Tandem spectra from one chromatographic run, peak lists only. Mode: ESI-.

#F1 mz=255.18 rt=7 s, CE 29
(192.00 7), (210.90 7), (213.08 6), (227.34 5), (234.44 8), (237.10 49), (237.99 17), (241.29 8), (245.10 7), (255.20 100)

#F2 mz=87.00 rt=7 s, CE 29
(85.72 6), (86.69 100)

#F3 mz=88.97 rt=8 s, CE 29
(88.00 9), (88.83 100)

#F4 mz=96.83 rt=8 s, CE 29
(52.68 4), (96.75 100)

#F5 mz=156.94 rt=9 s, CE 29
(110.88 1), (112.02 1), (112.84 3), (113.74 1), (129.05 1), (137.98 1), (138.90 4), (156.95 100)

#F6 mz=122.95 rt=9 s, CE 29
(58.92 2), (59.64 10), (61.85 4), (79.89 2), (90.68 2), (93.25 2), (93.96 6), (103.77 4), (104.90 5), (122.91 100)

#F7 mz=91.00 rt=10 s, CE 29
(88.82 2), (90.82 100)

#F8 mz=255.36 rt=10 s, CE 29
(88.91 10), (167.91 10), (193.38 9), (210.73 18), (211.44 11), (227.06 12), (235.88 14), (237.01 83), (243.10 8), (255.25 100)

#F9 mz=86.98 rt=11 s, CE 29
(86.01 10), (86.69 100)

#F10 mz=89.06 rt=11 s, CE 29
(59.02 1), (88.76 100)

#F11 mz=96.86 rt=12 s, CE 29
(52.61 3), (96.62 100)

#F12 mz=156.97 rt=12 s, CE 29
(110.91 1), (112.77 7), (113.96 1), (128.71 1), (139.03 5), (140.02 1), (157.02 100)

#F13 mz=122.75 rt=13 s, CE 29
(59.61 6), (89.00 2), (93.02 2), (93.91 2), (101.98 2), (105.12 3), (122.91 100)

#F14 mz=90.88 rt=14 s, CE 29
(89.13 2), (90.66 100)

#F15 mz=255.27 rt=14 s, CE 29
(112.90 7), (169.09 8), (192.88 19), (210.99 6), (235.34 5), (236.94 80), (238.19 8), (240.86 8), (241.67 21), (255.25 100)

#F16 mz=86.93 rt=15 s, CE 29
(85.85 7), (86.84 100)

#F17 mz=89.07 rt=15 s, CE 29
(87.82 5), (88.76 100)

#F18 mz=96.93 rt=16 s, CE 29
(52.64 3), (96.69 100)

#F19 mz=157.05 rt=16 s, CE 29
(96.98 1), (110.99 1), (111.86 2), (112.82 4), (138.97 4), (156.95 100)

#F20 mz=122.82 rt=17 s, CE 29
(58.64 6), (59.65 7), (77.83 10), (78.85 4), (79.56 4), (92.70 5), (93.95 4), (104.13 14), (105.04 5), (122.85 100)

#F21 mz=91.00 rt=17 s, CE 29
(88.94 3), (90.83 100)

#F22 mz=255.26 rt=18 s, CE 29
(179.35 14), (210.87 15), (211.54 6), (227.36 11), (234.41 9), (235.97 41), (237.07 91), (241.60 5), (243.27 12), (255.11 100)

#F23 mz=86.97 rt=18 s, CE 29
(85.95 9), (86.79 100)

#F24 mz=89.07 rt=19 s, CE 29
(70.93 1), (88.83 100)

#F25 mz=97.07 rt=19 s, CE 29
(52.68 3), (96.69 100)

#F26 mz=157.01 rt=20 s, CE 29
(110.91 1), (112.97 4), (128.91 1), (138.95 4), (156.90 100)

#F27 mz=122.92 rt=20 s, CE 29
(59.84 5), (77.78 6), (92.98 8), (93.92 3), (94.93 2), (101.95 5), (103.92 3), (104.96 4), (105.75 2), (122.88 100)

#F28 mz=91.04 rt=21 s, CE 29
(88.87 1), (90.91 100)

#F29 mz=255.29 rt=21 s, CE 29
(193.18 6), (195.20 10), (209.44 6), (211.42 11), (223.03 7), (232.04 5), (234.34 8), (235.87 15), (237.18 46), (255.32 100)

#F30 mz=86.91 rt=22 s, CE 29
(85.77 7), (86.73 100)

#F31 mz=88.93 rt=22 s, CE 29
(70.94 1), (88.66 100)

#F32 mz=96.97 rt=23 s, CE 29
(52.73 4), (96.73 100)

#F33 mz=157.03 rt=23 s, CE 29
(110.87 1), (111.83 1), (112.75 4), (113.94 1), (137.92 1), (138.92 5), (156.92 100)

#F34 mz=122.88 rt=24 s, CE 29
(58.84 5), (59.58 8), (61.63 5), (77.76 19), (92.90 2), (101.96 6), (102.73 3), (104.73 18), (122.83 100)

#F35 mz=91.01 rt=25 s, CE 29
(70.93 1), (88.02 1), (90.82 100)

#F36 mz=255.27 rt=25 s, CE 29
(183.15 7), (194.02 8), (211.08 19), (212.15 8), (227.29 5), (230.88 7), (235.83 6), (237.02 55), (238.12 15), (255.22 100)

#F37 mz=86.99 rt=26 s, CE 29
(85.86 6), (86.78 100)

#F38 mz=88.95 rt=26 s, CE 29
(70.95 1), (88.79 100)

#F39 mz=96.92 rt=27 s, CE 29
(52.73 4), (96.72 100)

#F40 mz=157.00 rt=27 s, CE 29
(110.87 2), (112.95 4), (137.85 1), (139.04 4), (139.95 1), (156.82 100)

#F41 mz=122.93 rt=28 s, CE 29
(60.03 2), (77.79 4), (88.79 4), (93.92 2), (94.99 2), (103.40 4), (104.76 16), (105.90 3), (122.94 100)

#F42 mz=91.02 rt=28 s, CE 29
(70.82 1), (71.99 1), (88.83 1), (90.78 100)

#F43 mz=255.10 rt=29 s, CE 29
(169.15 6), (195.00 7), (207.74 10), (211.37 10), (234.21 8), (237.14 29), (240.66 15), (242.40 5), (246.55 8), (255.40 100)

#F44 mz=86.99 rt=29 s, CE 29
(86.60 100)

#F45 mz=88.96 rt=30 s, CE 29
(88.02 9), (88.75 100)

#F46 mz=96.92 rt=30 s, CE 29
(52.72 4), (96.61 100)

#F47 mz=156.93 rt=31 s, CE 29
(112.84 6), (138.32 1), (138.97 3), (156.92 100)

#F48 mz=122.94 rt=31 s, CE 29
(59.99 3), (77.27 9), (77.92 2), (88.79 3), (89.74 3), (94.08 4), (94.86 2), (103.90 6), (104.82 16), (122.97 100)

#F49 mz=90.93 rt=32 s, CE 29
(70.90 1), (89.00 1), (90.70 100)

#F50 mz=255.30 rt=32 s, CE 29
(192.04 11), (194.97 5), (196.79 6), (209.44 13), (211.22 9), (225.18 4), (236.12 15), (237.14 40), (238.13 6), (255.24 100)

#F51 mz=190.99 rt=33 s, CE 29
(110.74 100), (128.81 2), (130.80 1), (172.81 33)

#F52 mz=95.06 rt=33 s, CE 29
(58.82 4), (63.81 5), (85.86 5), (86.75 1), (94.80 100)

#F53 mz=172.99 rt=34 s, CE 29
(84.92 3), (110.79 52), (128.81 100)

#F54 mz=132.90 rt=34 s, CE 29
(114.91 16), (132.91 100)

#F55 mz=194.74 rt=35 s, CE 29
(96.71 100), (132.94 48), (176.97 2)

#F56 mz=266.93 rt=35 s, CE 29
(132.84 100)

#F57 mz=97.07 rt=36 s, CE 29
(96.62 100)

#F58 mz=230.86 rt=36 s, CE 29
(96.64 100), (132.81 11)

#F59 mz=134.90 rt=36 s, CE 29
(115.84 84), (116.96 2), (134.86 100)

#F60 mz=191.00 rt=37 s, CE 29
(84.86 2), (86.84 1), (110.88 100), (126.86 2), (128.79 4), (130.92 1), (146.99 4), (148.75 1), (172.87 33)

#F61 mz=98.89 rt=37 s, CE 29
(54.84 2), (98.68 100)

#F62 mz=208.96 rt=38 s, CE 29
(108.68 5), (131.81 2), (132.95 6), (134.89 15), (145.86 4), (164.78 6), (166.79 2), (173.03 3), (190.94 100), (208.84 2)

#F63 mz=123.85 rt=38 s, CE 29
(61.76 100), (79.13 16), (79.77 58), (123.71 64)

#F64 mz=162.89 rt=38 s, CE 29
(61.80 72), (117.77 90), (118.88 4), (162.75 100)

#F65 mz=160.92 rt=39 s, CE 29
(61.69 1), (116.66 100), (117.79 11)

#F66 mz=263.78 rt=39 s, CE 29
(162.68 100), (218.67 19), (219.77 1)

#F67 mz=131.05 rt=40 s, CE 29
(61.80 4), (85.88 2), (87.93 1), (112.96 1), (130.79 100)

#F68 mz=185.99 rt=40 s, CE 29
(90.85 21), (91.93 31), (92.92 27), (123.89 65), (146.91 48), (147.96 56), (149.07 19), (165.95 31), (166.91 100), (168.07 62)

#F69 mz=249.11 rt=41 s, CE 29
(148.89 42), (163.87 35), (184.89 27), (187.16 30), (187.99 22), (212.42 26), (215.80 52), (219.93 20), (228.78 23), (230.68 100)

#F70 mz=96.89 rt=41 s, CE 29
(52.76 2), (96.76 100)

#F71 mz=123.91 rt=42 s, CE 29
(61.66 100), (78.09 2), (79.68 73), (91.72 1), (103.91 1), (104.79 2), (123.84 26)

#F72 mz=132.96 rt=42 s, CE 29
(87.91 1), (88.90 1), (114.93 17), (132.71 100)

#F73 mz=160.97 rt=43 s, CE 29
(116.75 100), (160.95 1)

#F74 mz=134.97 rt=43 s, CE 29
(74.63 4), (88.74 7), (90.72 64), (115.78 16), (116.92 20), (134.86 100)

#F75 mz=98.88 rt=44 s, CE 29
(54.74 3), (98.74 100)

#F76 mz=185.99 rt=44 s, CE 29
(91.78 23), (92.81 19), (115.82 18), (123.91 46), (145.96 17), (146.91 43), (147.96 49), (165.81 32), (166.82 100), (167.84 71)

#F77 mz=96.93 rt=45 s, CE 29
(52.81 2), (96.65 100)

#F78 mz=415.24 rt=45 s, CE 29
(142.92 29), (160.93 27), (178.81 91), (234.90 100), (253.02 66), (263.01 24), (287.06 32), (305.10 40), (323.04 22), (397.18 24)

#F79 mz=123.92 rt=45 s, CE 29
(61.76 97), (79.50 70), (123.74 100)

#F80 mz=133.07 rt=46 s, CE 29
(88.86 1), (114.82 23), (132.87 100)

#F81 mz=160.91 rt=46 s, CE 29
(116.72 100), (129.82 1), (160.77 2)

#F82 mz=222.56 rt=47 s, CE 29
(156.93 4), (160.10 23), (166.94 4), (178.30 42), (178.94 100), (186.03 9), (199.80 8), (204.99 13), (209.09 12), (222.87 21)

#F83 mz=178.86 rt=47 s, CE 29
(86.82 2), (88.79 9), (100.95 2), (112.85 2), (118.90 7), (130.92 4), (134.74 100), (142.85 14), (148.90 2), (160.87 26)

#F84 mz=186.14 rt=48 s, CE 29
(90.96 15), (91.86 26), (123.97 39), (124.97 22), (146.91 32), (147.90 41), (148.96 16), (165.80 26), (166.88 100), (167.86 69)

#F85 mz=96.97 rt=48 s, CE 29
(52.76 2), (96.70 100)

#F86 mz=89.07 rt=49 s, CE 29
(70.90 1), (88.68 100)

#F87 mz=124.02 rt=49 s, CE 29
(61.71 100), (78.96 11), (79.69 65), (104.83 1), (123.75 45)

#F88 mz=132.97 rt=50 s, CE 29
(87.88 1), (88.85 1), (114.87 33), (132.80 100)

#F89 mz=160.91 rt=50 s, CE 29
(116.63 100), (130.90 1), (160.90 1)

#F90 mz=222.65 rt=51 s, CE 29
(121.85 1), (166.35 1), (178.69 100), (185.93 1), (199.88 6), (200.94 1), (204.95 9), (208.98 6), (222.90 9)

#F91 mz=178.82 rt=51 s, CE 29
(86.87 2), (88.82 6), (106.58 1), (112.95 2), (118.96 5), (131.04 2), (134.79 100), (142.94 10), (148.94 1), (160.88 20)

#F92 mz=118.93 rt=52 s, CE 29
(58.68 5), (61.84 2), (72.92 2), (73.77 8), (74.74 50), (86.88 4), (90.03 4), (90.73 4), (100.85 19), (118.90 100)

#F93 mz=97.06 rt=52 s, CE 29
(52.73 2), (63.93 1), (96.72 100)

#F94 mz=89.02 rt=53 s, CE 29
(70.93 1), (88.75 100)

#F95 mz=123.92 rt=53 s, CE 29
(61.79 100), (79.59 84), (104.91 2), (123.84 9)

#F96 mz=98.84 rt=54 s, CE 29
(54.65 3), (98.69 100)

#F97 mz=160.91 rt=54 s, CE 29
(88.79 2), (100.87 1), (112.89 1), (116.76 100), (130.89 3), (132.86 1), (142.81 1), (160.96 1)

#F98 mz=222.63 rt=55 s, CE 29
(177.20 2), (178.66 100), (200.00 7), (204.25 3), (204.90 6), (208.88 19), (209.84 5), (222.84 11)

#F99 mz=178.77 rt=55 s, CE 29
(86.78 2), (88.73 3), (112.89 1), (118.65 2), (134.72 100), (142.98 4), (148.72 1), (158.91 1), (160.82 12)

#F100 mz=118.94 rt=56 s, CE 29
(58.84 7), (73.85 4), (74.75 31), (82.88 1), (89.68 2), (90.93 5), (99.10 1), (100.72 24), (118.87 100)

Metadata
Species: Nicotiana tabacum
This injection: material: leaf; method: LC-MS negative ion mode, Thermo LTQ; strain: White Burley
Study: M-CMV infected Nicotiana tabacum
